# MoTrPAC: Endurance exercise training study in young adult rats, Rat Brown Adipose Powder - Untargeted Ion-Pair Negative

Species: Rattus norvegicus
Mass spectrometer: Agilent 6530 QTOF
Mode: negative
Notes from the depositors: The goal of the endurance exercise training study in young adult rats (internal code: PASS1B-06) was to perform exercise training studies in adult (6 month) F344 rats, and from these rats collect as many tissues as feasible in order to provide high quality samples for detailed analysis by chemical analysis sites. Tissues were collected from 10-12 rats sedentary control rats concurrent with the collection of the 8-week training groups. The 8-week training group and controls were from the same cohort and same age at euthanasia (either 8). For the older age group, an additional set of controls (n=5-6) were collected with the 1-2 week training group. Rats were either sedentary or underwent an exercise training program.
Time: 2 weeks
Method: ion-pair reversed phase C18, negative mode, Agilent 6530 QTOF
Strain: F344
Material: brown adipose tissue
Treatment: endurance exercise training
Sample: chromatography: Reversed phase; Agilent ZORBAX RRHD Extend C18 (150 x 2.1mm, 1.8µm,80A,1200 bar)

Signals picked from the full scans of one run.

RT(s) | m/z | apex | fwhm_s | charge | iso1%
555 | 158.925 | 2.7e3 | 6 | - | -
555 | 940.150 | 2.6e3 | 7 | - | -
555 | 271.984 | 2.5e3 | 7 | - | -
556 | 960.146 | 8.1e3 | 8 | 1 | 16
556 | 854.127 | 7.6e3 | 8 | 2 | 54
556 | 629.134 | 6.5e3 | 8 | 1 | 27
556 | 536.069 | 5.0e3 | 7 | 1 | 20
556 | 483.020 | 3.4e3 | 8 | - | -
556 | 564.063 | 3.2e3 | 7 | - | -
556 | 730.078 | 2.9e3 | 10 | - | -
557 | 399.046 | 8.7e3 | 5 | - | -
557 | 1181.670 | 7.6e3 | 4 | 1 | 34
557 | 311.977 | 6.0e3 | 7 | - | -
557 | 970.634 | 5.6e3 | 5 | 1 | 28
557 | 1182.171 | 4.6e3 | 4 | 1 | 22
557 | 1076.655 | 4.5e3 | 4 | - | -
557 | 309.954 | 4.0e3 | 11 | - | -
557 | 1073.148 | 2.8e3 | 9 | 1 | 35
557 | 1134.135 | 2.4e3 | 8 | - | -
557 | 459.014 | 2.2e3 | 6 | - | -
557 | 967.629 | 2.1e3 | 7 | - | -
558 | 1092.118 | 8.5e3 | 6 | 1 | 33
558 | 881.084 | 7.6e3 | 6 | 1 | 29
558 | 670.048 | 5.3e3 | 6 | 1 | 23
558 | 523.012 | 4.8e3 | 9 | - | -
558 | 1114.102 | 3.3e3 | 6 | - | -
558 | 768.127 | 3.3e3 | 12 | 1 | 37
558 | 971.138 | 3.0e3 | 6 | - | -
558 | 181.947 | 2.8e3 | 9 | - | -
558 | 1193.160 | 2.3e3 | 4 | - | -
558 | 198.917 | 2.0e3 | 7 | - | -
559 | 676.064 | 8.1e3 | 6 | 1 | 27
559 | 557.092 | 5.9e3 | 13 | - | -
559 | 163.937 | 5.3e3 | 7 | - | -
559 | 1120.118 | 5.0e3 | 5 | - | -
559 | 295.006 | 4.1e3 | 6 | - | -
559 | 903.069 | 3.6e3 | 5 | - | -
559 | 528.022 | 3.6e3 | 6 | - | -
559 | 909.081 | 3.4e3 | 5 | 1 | 27
559 | 232.011 | 2.5e3 | 13 | - | -
559 | 506.041 | 2.4e3 | 8 | - | -
559 | 1150.210 | 2.3e3 | 4 | - | -
560 | 1057.192 | 8.2e3 | 4 | - | -
560 | 1079.174 | 4.0e3 | 3 | - | -
560 | 635.122 | 3.9e3 | 4 | - | -
560 | 404.150 | 3.4e3 | 5 | - | -
560 | 761.041 | 3.1e3 | 4 | - | -
560 | 322.045 | 2.5e3 | 5 | - | -
561 | 815.105 | 1.1e4 | 5 | 1 | 35
561 | 846.157 | 9.2e3 | 4 | - | -
561 | 346.056 | 8.2e3 | 32 | - | -
561 | 837.086 | 7.6e3 | 5 | - | -
561 | 698.116 | 6.3e3 | 5 | 1 | 30
561 | 1026.138 | 4.7e3 | 4 | - | -
561 | 1048.119 | 4.4e3 | 4 | - | -
562 | 622.069 | 7.4e3 | 6 | 1 | 21
562 | 987.117 | 6.3e3 | 4 | 1 | 21
562 | 1009.100 | 6.1e3 | 5 | - | -
562 | 820.046 | 5.9e3 | 5 | - | -
562 | 1031.081 | 4.1e3 | 4 | - | -
562 | 626.051 | 3.5e3 | 5 | - | -
562 | 689.046 | 3.4e3 | 5 | - | -
562 | 859.068 | 2.2e3 | 4 | - | -
562 | 1198.152 | 2.2e3 | 5 | - | -
563 | 1050.126 | 6.0e3 | 9 | 1 | 33
563 | 133.014 | 5.6e3 | 7 | - | -
563 | 1028.145 | 5.2e3 | 6 | 1 | 32
563 | 1153.083 | 5.1e3 | 6 | 1 | 35
563 | 672.007 | 4.2e3 | 7 | - | -
563 | 1170.123 | 3.0e3 | 5 | - | -
563 | 1179.193 | 2.6e3 | 5 | 1 | 47
564 | 817.110 | 4.9e3 | 7 | - | -
564 | 1072.110 | 2.6e3 | 9 | - | -
565 | 710.059 | 4.6e3 | 7 | 1 | 28
565 | 946.052 | 2.0e3 | 10 | 1 | 42
566 | 861.074 | 8.5e3 | 9 | 1 | 38
566 | 707.016 | 6.3e3 | 7 | 1 | 29
566 | 706.001 | 3.8e3 | 6 | - | -
566 | 644.029 | 3.3e3 | 5 | - | -
566 | 726.029 | 2.5e3 | 9 | 1 | 28
567 | 691.051 | 1.1e4 | 7 | 1 | 20
567 | 704.042 | 3.3e3 | 7 | 1 | 30
567 | 650.030 | 3.0e3 | 8 | 1 | 23
567 | 953.137 | 2.5e3 | 7 | 1 | 73
567 | 791.995 | 2.0e3 | 8 | 1 | 32
568 | 1142.120 | 3.5e3 | 5 | 1 | 60
568 | 1164.101 | 2.3e3 | 5 | - | -
568 | 882.989 | 2.1e3 | 7 | - | -
568 | 924.265 | 2.1e3 | 7 | 1 | 48
569 | 386.033 | 4.8e3 | 6 | - | -
569 | 614.128 | 4.5e3 | 5 | - | -
569 | 798.013 | 4.2e3 | 8 | 1 | 32
570 | 174.041 | 8.6e3 | 5 | - | -
570 | 259.019 | 3.7e3 | 6 | - | -
571 | 782.143 | 2.7e3 | 8 | 1 | 52
571 | 615.085 | 2.4e3 | 6 | - | -
572 | 698.122 | 5.6e3 | 6 | 1 | 22
573 | 686.122 | 6.3e3 | 5 | 1 | 23
573 | 633.126 | 2.9e3 | 15 | 1 | 49
573 | 128.018 | 2.0e3 | 4 | - | -
574 | 673.052 | 9.2e3 | 6 | 1 | 19
574 | 821.092 | 4.1e3 | 5 | 1 | 21
574 | 610.057 | 3.7e3 | 6 | - | -
574 | 695.035 | 3.4e3 | 6 | 1 | 26
574 | 217.003 | 3.3e3 | 22 | - | -
574 | 799.109 | 3.0e3 | 6 | 1 | 45
574 | 629.100 | 2.8e3 | 5 | - | -
575 | 161.913 | 2.9e3 | 10 | - | -
575 | 225.927 | 2.2e3 | 9 | - | -
575 | 421.105 | 2.1e3 | 5 | - | -
576 | 467.091 | 4.2e3 | 6 | 1 | 41
576 | 703.061 | 3.2e3 | 4 | - | -
576 | 141.017 | 2.6e3 | 9 | - | -
576 | 219.978 | 2.2e3 | 11 | - | -
576 | 851.103 | 2.0e3 | 4 | - | -
577 | 640.068 | 4.1e3 | 7 | - | -
578 | 404.149 | 9.8e3 | 6 | 1 | 14
578 | 299.007 | 2.1e3 | 14 | - | -
579 | 124.985 | 4.1e3 | 20 | - | -
579 | 834.979 | 3.2e3 | 7 | 1 | 24
579 | 743.985 | 3.0e3 | 8 | - | -
579 | 511.116 | 2.2e3 | 7 | 1 | 39
580 | 791.082 | 8.6e3 | 6 | 1 | 25
580 | 682.128 | 8.4e3 | 12 | 1 | 23
580 | 750.002 | 6.6e3 | 7 | - | -
580 | 1183.081 | 5.9e3 | 5 | 1 | 38
580 | 659.009 | 5.4e3 | 6 | - | -
580 | 662.050 | 3.6e3 | 6 | - | -
580 | 709.033 | 2.9e3 | 6 | 1 | 32
580 | 1177.069 | 2.7e3 | 5 | 1 | 45
580 | 813.063 | 2.6e3 | 8 | - | -
580 | 576.074 | 2.5e3 | 6 | 1 | 33
580 | 905.127 | 2.4e3 | 7 | 1 | 66
581 | 1155.085 | 3.4e3 | 5 | 1 | 35
581 | 656.032 | 2.6e3 | 5 | 1 | 33
581 | 193.171 | 2.3e3 | 12 | - | -
581 | 382.101 | 2.1e3 | 5 | - | -
582 | 788.069 | 9.3e3 | 5 | 1 | 28
582 | 810.050 | 4.8e3 | 7 | - | -
582 | 832.032 | 2.8e3 | 4 | - | -
582 | 207.015 | 2.7e3 | 8 | - | -
583 | 1001.090 | 6.9e3 | 5 | 1 | 46
583 | 1023.069 | 4.0e3 | 4 | 1 | 42
583 | 135.030 | 2.6e3 | 7 | - | -
584 | 160.044 | 4.7e3 | 6 | - | -
584 | 678.097 | 3.7e3 | 6 | 1 | 34
584 | 245.022 | 3.4e3 | 5 | - | -
584 | 115.004 | 2.6e3 | 4 | - | -
584 | 526.996 | 2.6e3 | 6 | - | -
584 | 1045.054 | 2.1e3 | 4 | - | -
585 | 402.997 | 7.1e3 | 5 | - | -
585 | 766.041 | 2.0e3 | 13 | - | -
586 | 184.987 | 3.6e3 | 7 | - | -
587 | 59.015 | 9.2e3 | 6 | - | -
587 | 442.067 | 9.2e3 | 4 | 1 | 18
587 | 543.084 | 5.3e3 | 3 | - | -
587 | 928.062 | 5.2e3 | 5 | 1 | 35
587 | 137.039 | 4.2e3 | 6 | - | -
587 | 849.028 | 4.1e3 | 4 | 1 | 30
587 | 369.277 | 3.9e3 | 7 | 1 | 28
587 | 280.160 | 3.1e3 | 22 | - | -
587 | 950.044 | 2.8e3 | 3 | - | -
587 | 697.148 | 2.6e3 | 12 | - | -
588 | 764.052 | 1.0e4 | 5 | 1 | 38
588 | 457.016 | 4.9e3 | 6 | - | -
588 | 953.105 | 3.7e3 | 4 | 1 | 44
588 | 1100.164 | 3.6e3 | 4 | 1 | 37
588 | 379.072 | 3.5e3 | 5 | - | -
588 | 195.993 | 3.1e3 | 4 | - | -
588 | 554.090 | 2.7e3 | 3 | - | -
589 | 477.040 | 2.8e3 | 5 | - | -
589 | 282.955 | 2.2e3 | 4 | - | -
590 | 1057.951 | 7.5e3 | 4 | - | -
590 | 216.911 | 4.5e3 | 5 | - | -
590 | 575.007 | 3.2e3 | 4 | - | -
590 | 336.861 | 2.8e3 | 4 | - | -
591 | 194.928 | 1.0e4 | 7 | - | -
591 | 1001.986 | 5.0e3 | 4 | - | -
592 | 904.018 | 7.2e3 | 4 | 1 | 27
592 | 800.036 | 3.1e3 | 5 | 1 | 26
592 | 760.070 | 2.9e3 | 5 | 1 | 38
592 | 973.123 | 2.6e3 | 4 | 1 | 40
593 | 696.144 | 7.5e3 | 13 | - | -
593 | 806.049 | 5.6e3 | 5 | - | -
593 | 749.096 | 2.2e3 | 7 | - | -
593 | 1011.179 | 2.1e3 | 5 | - | -
593 | 1146.048 | 2.1e3 | 7 | 1 | 51
593 | 424.126 | 2.0e3 | 6 | - | -
594 | 1124.064 | 7.3e3 | 5 | - | -
594 | 662.103 | 6.4e3 | 6 | 1 | 31
594 | 771.077 | 5.7e3 | 5 | - | -
594 | 436.957 | 4.6e3 | 4 | - | -
594 | 540.054 | 4.2e3 | 8 | - | -
594 | 1189.114 | 3.7e3 | 5 | 1 | 42
594 | 725.098 | 3.7e3 | 6 | 1 | 23
594 | 1048.077 | 3.5e3 | 4 | - | -
594 | 1082.065 | 2.3e3 | 4 | 1 | 37
594 | 768.103 | 2.3e3 | 7 | 1 | 34
594 | 345.009 | 2.1e3 | 5 | - | -
595 | 523.990 | 1.1e4 | 8 | 1 | 20
595 | 678.985 | 6.3e3 | 5 | - | -
595 | 360.971 | 4.6e3 | 8 | - | -
595 | 700.967 | 2.7e3 | 5 | - | -
595 | 885.970 | 2.5e3 | 4 | - | -
595 | 912.072 | 2.4e3 | 6 | - | -
595 | 1042.060 | 2.2e3 | 4 | - | -
596 | 1135.110 | 6.5e3 | 7 | 1 | 46
596 | 1127.996 | 3.6e3 | 5 | - | -
596 | 717.023 | 3.5e3 | 5 | - | -
596 | 973.003 | 3.3e3 | 6 | 1 | 34
596 | 1129.096 | 3.2e3 | 5 | 1 | 33
596 | 1106.011 | 2.2e3 | 6 | - | -
596 | 1169.098 | 2.2e3 | 7 | 1 | 40
597 | 1193.047 | 1.0e4 | 5 | 1 | 39
597 | 1021.090 | 5.3e3 | 5 | 1 | 41
597 | 809.981 | 5.0e3 | 6 | 1 | 19
597 | 594.062 | 3.5e3 | 5 | - | -
597 | 545.974 | 3.5e3 | 8 | 1 | 21
597 | 1089.131 | 3.3e3 | 5 | 1 | 38
597 | 441.041 | 3.2e3 | 6 | - | -
597 | 612.012 | 2.1e3 | 10 | - | -
598 | 657.057 | 4.4e3 | 6 | 1 | 19
598 | 530.008 | 4.3e3 | 7 | 1 | 23
598 | 918.997 | 3.8e3 | 7 | 1 | 30
598 | 637.057 | 3.3e3 | 6 | 1 | 23
598 | 891.003 | 3.2e3 | 6 | 1 | 31
598 | 980.931 | 2.9e3 | 5 | 1 | 57
598 | 525.947 | 2.4e3 | 6 | - | -
598 | 905.966 | 2.4e3 | 6 | - | -
598 | 773.085 | 2.4e3 | 7 | 1 | 40
598 | 339.078 | 2.2e3 | 5 | - | -
598 | 1043.072 | 2.1e3 | 6 | 1 | 34
599 | 617.960 | 3.6e3 | 8 | - | -
599 | 526.967 | 2.8e3 | 7 | - | -
599 | 780.034 | 2.8e3 | 5 | - | -
599 | 584.043 | 2.5e3 | 8 | - | -
600 | 553.902 | 2.9e3 | 7 | - | -
600 | 662.014 | 2.5e3 | 6 | - | -
600 | 614.926 | 2.4e3 | 9 | 1 | 30
600 | 551.902 | 2.2e3 | 8 | - | -
600 | 353.005 | 2.1e3 | 6 | - | -
601 | 640.031 | 4.7e3 | 6 | 1 | 23
601 | 297.979 | 2.5e3 | 8 | - | -
601 | 673.969 | 2.4e3 | 8 | - | -
601 | 376.119 | 2.3e3 | 6 | - | -
602 | 275.997 | 3.5e3 | 6 | - | -
602 | 405.027 | 2.7e3 | 4 | - | -
603 | 805.145 | 3.3e3 | 7 | 1 | 61
604 | 1089.186 | 5.8e3 | 5 | - | -
604 | 1111.169 | 3.3e3 | 6 | 1 | 43
604 | 389.079 | 2.5e3 | 6 | - | -
605 | 604.106 | 4.1e3 | 6 | - | -
606 | 706.121 | 4.2e3 | 7 | 1 | 29
607 | 246.018 | 3.0e3 | 7 | - | -
607 | 219.977 | 2.1e3 | 19 | - | -
608 | 493.107 | 5.8e3 | 6 | 1 | 32
608 | 617.242 | 2.6e3 | 6 | 1 | 39
608 | 916.212 | 2.5e3 | 7 | 1 | 49
610 | 871.228 | 3.7e3 | 6 | 1 | 51
611 | 326.194 | 3.7e3 | 27 | - | -
612 | 399.100 | 1.0e4 | 6 | 1 | 26
612 | 124.984 | 4.8e3 | 32 | - | -
612 | 338.989 | 3.7e3 | 8 | - | -
613 | 964.230 | 3.5e3 | 6 | 1 | 39
614 | 540.074 | 3.2e3 | 6 | - | -
616 | 141.017 | 2.8e3 | 24 | - | -
617 | 448.004 | 6.4e3 | 6 | - | -
617 | 617.959 | 3.6e3 | 7 | - | -
618 | 853.051 | 2.3e3 | 7 | - | -
619 | 422.087 | 4.1e3 | 6 | - | -
620 | 316.921 | 3.3e3 | 29 | - | -
621 | 225.926 | 3.4e3 | 20 | - | -
621 | 130.945 | 2.5e3 | 23 | - | -
621 | 443.251 | 2.1e3 | 9 | - | -
622 | 217.003 | 2.5e3 | 33 | - | -
623 | 345.134 | 5.7e3 | 7 | - | -
623 | 711.108 | 2.3e3 | 6 | 1 | 36
625 | 285.073 | 9.1e3 | 5 | - | -
625 | 325.065 | 7.9e3 | 5 | 1 | 11
625 | 388.060 | 4.5e3 | 4 | - | -
625 | 410.043 | 3.1e3 | 5 | - | -
625 | 403.008 | 2.9e3 | 4 | - | -
625 | 305.044 | 2.1e3 | 4 | - | -
626 | 971.199 | 2.1e3 | 6 | 1 | 40
626 | 143.992 | 2.0e3 | 5 | - | -
627 | 481.977 | 3.5e3 | 20 | - | -
630 | 395.882 | 2.1e3 | 9 | - | -
631 | 889.862 | 2.5e3 | 11 | - | -
632 | 685.043 | 3.5e3 | 5 | - | -
632 | 486.876 | 3.1e3 | 10 | - | -
632 | 462.068 | 2.3e3 | 8 | - | -
632 | 484.048 | 2.1e3 | 5 | - | -
633 | 515.088 | 1.0e4 | 6 | 1 | 31
633 | 713.256 | 9.9e3 | 5 | 1 | 45
633 | 600.066 | 6.6e3 | 5 | - | -
633 | 896.091 | 5.1e3 | 5 | 1 | 36
633 | 874.110 | 5.1e3 | 6 | 1 | 40
633 | 798.235 | 4.9e3 | 5 | 1 | 39
633 | 504.943 | 4.1e3 | 19 | - | -
633 | 509.140 | 3.7e3 | 6 | - | -
633 | 512.114 | 3.4e3 | 7 | - | -
633 | 401.899 | 3.1e3 | 8 | - | -
633 | 543.965 | 3.0e3 | 23 | - | -
633 | 883.212 | 2.7e3 | 5 | - | -
633 | 656.832 | 2.7e3 | 9 | - | -
633 | 1003.051 | 2.6e3 | 6 | 1 | 50
633 | 589.921 | 2.5e3 | 11 | - | -
633 | 770.021 | 2.5e3 | 5 | - | -
633 | 509.072 | 2.3e3 | 6 | - | -
633 | 1088.028 | 2.2e3 | 11 | - | -
634 | 634.930 | 6.9e3 | 8 | - | -
634 | 719.907 | 5.8e3 | 9 | 1 | 28
634 | 804.884 | 3.8e3 | 10 | - | -
634 | 130.944 | 3.4e3 | 7 | - | -
634 | 697.925 | 3.2e3 | 10 | - | -
634 | 528.974 | 2.9e3 | 22 | 1 | 32
634 | 571.854 | 2.8e3 | 30 | - | -
634 | 231.943 | 2.6e3 | 7 | - | -
634 | 506.094 | 2.4e3 | 5 | - | -
634 | 606.930 | 2.0e3 | 20 | - | -
636 | 1056.946 | 3.5e3 | 10 | 1 | 32
636 | 628.933 | 3.1e3 | 20 | - | -
636 | 549.952 | 2.9e3 | 13 | - | -
636 | 713.893 | 2.0e3 | 10 | - | -
637 | 347.150 | 6.8e3 | 4 | - | -
637 | 877.923 | 5.5e3 | 4 | 1 | 22
637 | 443.125 | 5.4e3 | 5 | - | -
637 | 962.903 | 2.5e3 | 4 | - | -
638 | 792.946 | 7.3e3 | 5 | - | -
638 | 1151.969 | 7.0e3 | 5 | 1 | 34
638 | 679.969 | 5.2e3 | 5 | 1 | 16
638 | 1173.949 | 4.0e3 | 5 | 1 | 34
638 | 1084.978 | 3.3e3 | 5 | - | -
638 | 1145.972 | 2.7e3 | 6 | - | -
638 | 786.930 | 2.5e3 | 5 | 1 | 35
638 | 1106.963 | 2.5e3 | 4 | - | -
638 | 1123.993 | 2.4e3 | 9 | - | -
638 | 1167.951 | 2.1e3 | 6 | - | -
638 | 1195.933 | 2.1e3 | 5 | - | -
639 | 782.135 | 6.7e3 | 6 | 1 | 28
639 | 701.951 | 4.4e3 | 5 | 1 | 31
639 | 1062.995 | 2.7e3 | 4 | - | -
639 | 678.953 | 2.4e3 | 5 | - | -
640 | 793.102 | 1.0e4 | 5 | 1 | 30
640 | 1193.137 | 4.1e3 | 5 | 1 | 47
640 | 878.079 | 3.3e3 | 6 | 1 | 43
641 | 832.100 | 2.8e3 | 7 | 1 | 50
643 | 885.092 | 4.2e3 | 7 | 1 | 30
643 | 828.114 | 3.3e3 | 7 | 1 | 48
643 | 904.106 | 2.1e3 | 7 | - | -
644 | 593.022 | 3.0e3 | 6 | - | -
644 | 882.117 | 2.2e3 | 6 | 1 | 47
645 | 976.088 | 6.5e3 | 8 | 1 | 33
645 | 1035.174 | 4.6e3 | 7 | 1 | 45
646 | 621.038 | 8.2e3 | 4 | 1 | 20
646 | 561.909 | 2.6e3 | 5 | - | -
646 | 1061.066 | 2.3e3 | 8 | 1 | 42
651 | 643.901 | 2.3e3 | 8 | - | -
653 | 766.067 | 8.2e3 | 3 | - | -
653 | 628.913 | 4.0e3 | 5 | - | -
653 | 713.892 | 2.5e3 | 3 | - | -
653 | 1090.886 | 2.2e3 | 16 | 1 | 44
654 | 1078.929 | 8.4e3 | 4 | - | -
654 | 549.952 | 4.1e3 | 5 | 1 | 17
654 | 1094.895 | 3.0e3 | 4 | 1 | 31
654 | 587.978 | 2.2e3 | 11 | - | -
655 | 624.905 | 3.7e3 | 18 | - | -
655 | 625.939 | 3.5e3 | 15 | - | -
656 | 1072.913 | 8.0e3 | 13 | 1 | 30
657 | 521.007 | 7.6e3 | 10 | - | -
657 | 885.111 | 7.6e3 | 6 | 1 | 41
657 | 1042.949 | 4.9e3 | 8 | 1 | 29
657 | 1028.001 | 3.7e3 | 8 | - | -
657 | 989.957 | 3.2e3 | 11 | 1 | 36
657 | 1028.983 | 3.0e3 | 12 | 1 | 30
657 | 1043.451 | 2.9e3 | 8 | 1 | 20
657 | 524.963 | 2.5e3 | 9 | - | -
657 | 1035.467 | 2.2e3 | 11 | - | -
658 | 652.046 | 1.0e4 | 7 | 1 | 25
658 | 1068.903 | 1.0e4 | 10 | 1 | 32
658 | 561.908 | 7.0e3 | 12 | 1 | 18
658 | 771.947 | 5.4e3 | 6 | 1 | 28
658 | 426.022 | 3.8e3 | 25 | - | -
658 | 623.924 | 2.8e3 | 14 | - | -
658 | 1159.041 | 2.5e3 | 6 | 1 | 51
658 | 789.452 | 2.5e3 | 8 | - | -
658 | 1023.976 | 2.1e3 | 9 | 2 | 78
661 | 835.041 | 5.1e3 | 6 | 1 | 29
661 | 532.445 | 2.8e3 | 11 | 2 | 39
661 | 1050.430 | 2.0e3 | 8 | - | -
662 | 739.203 | 4.3e3 | 18 | 1 | 57
662 | 1063.900 | 3.6e3 | 10 | 1 | 44
663 | 590.930 | 9.7e3 | 10 | 1 | 20
663 | 576.911 | 3.0e3 | 9 | 1 | 36
663 | 748.115 | 2.7e3 | 6 | - | -
664 | 1087.878 | 9.3e3 | 9 | 1 | 36
664 | 618.922 | 4.4e3 | 9 | 1 | 37
664 | 1045.956 | 2.6e3 | 13 | - | -
664 | 1061.423 | 2.0e3 | 9 | 2 | 85
665 | 640.902 | 2.1e3 | 10 | 1 | 38
